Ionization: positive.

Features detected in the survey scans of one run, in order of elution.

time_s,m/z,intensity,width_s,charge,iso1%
188,551.791,5.0e3,2,2,52
188,456.754,4.7e3,2,-,-
188,317.489,7.1e3,3,-,-
189,726.332,1.5e4,2,3,128
189,273.166,1.3e4,3,1,14
189,545.756,1.2e4,3,-,-
189,721.672,6.1e3,2,-,-
189,436.604,6.0e3,2,-,-
189,738.978,4.6e3,2,-,-
189,436.405,1.1e4,2,-,-
189,436.209,8.6e3,2,-,-
189,465.212,7.8e3,3,1,29
189,554.743,6.8e3,2,-,-
189,721.012,6.8e3,2,3,126
189,541.513,6.2e3,2,-,-
189,554.489,5.8e3,2,2,84
189,739.322,5.4e3,3,-,-
189,652.691,5.0e3,2,3,101
189,541.011,4.7e3,2,-,-
189,464.766,4.4e3,2,-,-
189,260.185,1.4e4,3,-,-
189,229.142,1.4e4,7,-,-
189,217.107,7.1e3,2,-,-
189,622.325,6.8e3,2,-,-
189,791.859,6.6e3,2,2,85
189,619.005,6.1e3,2,3,107
189,520.777,6.1e3,3,2,86
189,622.124,5.5e3,2,-,-
189,528.245,5.2e3,3,3,75
190,239.088,2.5e4,3,1,10
190,600.001,1.2e4,2,3,111
190,450.252,9.1e3,2,-,-
190,450.505,8.2e3,2,2,28
190,383.166,7.8e3,3,-,-
190,173.081,4.6e3,3,-,-
190,876.911,1.1e4,2,2,89
190,584.945,1.0e4,3,3,97
190,383.170,9.1e3,2,-,-
190,840.442,7.1e3,2,1,48
190,521.020,6.8e3,3,-,-
